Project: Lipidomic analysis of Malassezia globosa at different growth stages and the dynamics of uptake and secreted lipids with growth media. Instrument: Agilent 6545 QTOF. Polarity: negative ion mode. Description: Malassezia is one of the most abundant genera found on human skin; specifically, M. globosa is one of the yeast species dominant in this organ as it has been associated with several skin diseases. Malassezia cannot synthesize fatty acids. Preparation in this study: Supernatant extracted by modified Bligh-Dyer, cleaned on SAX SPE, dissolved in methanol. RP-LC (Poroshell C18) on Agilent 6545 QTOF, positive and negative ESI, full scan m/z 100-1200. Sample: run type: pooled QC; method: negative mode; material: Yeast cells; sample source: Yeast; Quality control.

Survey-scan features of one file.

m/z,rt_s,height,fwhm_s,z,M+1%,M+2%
636.962,48,1.1e3,4,-,-,-
197.951,49,1.1e3,10,-,-,-
545.004,49,1.1e3,3,-,-,-
423.038,49,1.0e3,2,-,-,-
277.909,49,2.3e3,3,-,-,-
447.868,49,1.0e3,3,-,-,-
421.003,49,2.0e3,2,-,-,-
673.007,49,1.8e3,2,1,33,51
387.996,49,1.6e3,3,-,-,-
696.930,49,1.4e3,5,-,-,-
406.021,49,1.1e3,4,-,-,-
712.976,49,1.1e3,3,-,-,-
453.286,49,1.0e3,5,-,-,-
490.282,50,2.9e3,3,1,29,-
391.010,50,2.6e3,3,-,-,-
439.003,50,2.3e3,2,-,-,-
346.005,50,1.8e3,4,-,-,-
665.028,50,1.8e3,2,1,61,71
421.039,50,1.6e3,4,-,-,-
530.113,50,1.5e3,2,1,45,87
139.113,50,1.4e3,4,-,-,-
671.012,50,1.2e3,2,1,51,-
770.316,50,2.6e3,4,1,51,-
378.992,50,2.3e3,3,-,-,-
393.006,50,2.2e3,4,1,29,-
927.596,50,2.1e3,4,1,90,-
409.002,50,1.6e3,4,-,-,-
219.041,50,1.5e3,4,-,-,-
408.009,50,1.2e3,3,-,-,-
463.016,50,1.1e3,4,-,-,-
575.160,50,1.0e3,3,-,-,-
710.981,50,1.0e3,3,-,-,-
249.052,50,2.9e3,2,-,-,-
481.116,50,2.8e3,2,-,-,-
434.021,50,2.6e3,4,-,-,-
532.290,50,2.5e3,2,-,-,-
237.052,50,2.3e3,3,-,-,-
957.608,50,2.1e3,2,1,80,-
407.005,50,2.1e3,3,-,-,-
122.025,50,1.7e3,2,-,-,-
153.016,50,1.7e3,1,-,-,-
208.098,50,1.5e3,3,-,-,-
419.023,50,1.5e3,4,-,-,-
647.198,50,1.2e3,3,-,-,-
794.303,51,3.2e3,2,1,54,78
483.113,51,2.5e3,2,-,-,-
488.105,51,2.5e3,2,-,-,-
768.305,51,2.0e3,6,-,-,-
163.034,51,1.6e3,3,-,-,-
493.098,51,1.5e3,2,-,-,-
148.041,51,1.3e3,3,-,-,-
955.605,51,1.2e3,2,-,-,-
793.305,51,1.1e3,2,-,-,-
649.196,51,1.1e3,6,-,-,-
106.030,51,1.0e3,3,-,-,-
307.073,51,1.0e3,2,-,-,-
937.600,51,2.7e3,3,1,60,34
527.298,51,2.4e3,4,1,36,-
183.103,51,2.1e3,3,-,-,-
169.124,51,1.7e3,3,-,-,-
1416.899,51,1.5e3,2,1,89,-
392.011,51,1.5e3,4,-,-,-
327.199,51,1.3e3,3,-,-,-
562.271,51,1.3e3,2,-,-,-
1432.871,51,1.2e3,2,1,114,56
461.020,51,1.1e3,4,-,-,-
251.097,51,1.0e3,2,-,-,-
722.928,51,1.5e3,5,-,-,-
352.993,51,1.4e3,4,-,-,-
661.214,51,1.2e3,3,-,-,-
790.495,51,1.2e3,2,-,-,-
776.481,51,1.2e3,5,-,-,-
578.305,51,1.1e3,3,-,-,-
273.115,51,1.1e3,2,-,-,-
437.256,51,1.0e3,10,-,-,-
273.172,52,2.4e3,3,-,-,-
578.296,52,1.6e3,3,-,-,-
269.140,52,1.3e3,7,-,-,-
772.318,52,1.2e3,5,-,-,-
724.996,52,1.1e3,3,-,-,-
185.099,52,2.0e3,2,-,-,-
897.618,52,3.1e3,3,1,56,-
271.156,52,2.3e3,3,-,-,-
935.596,52,1.5e3,2,1,57,-
462.994,52,1.1e3,3,-,-,-
782.894,53,1.2e3,4,-,-,-
756.896,53,1.1e3,4,1,70,-
327.218,53,3.1e3,4,1,25,-
290.995,53,1.6e3,2,-,-,-
915.576,53,1.6e3,2,1,84,-
197.118,53,1.4e3,5,-,-,-
933.582,53,1.4e3,3,1,66,-
242.142,53,1.3e3,2,-,-,-
943.627,53,1.2e3,3,1,62,-
927.627,53,1.1e3,2,-,-,-
560.287,54,2.7e3,3,-,-,-
534.307,54,2.1e3,2,-,-,-
925.616,54,2.1e3,3,-,-,-
511.303,54,1.5e3,4,-,-,-
217.145,54,1.5e3,3,-,-,-
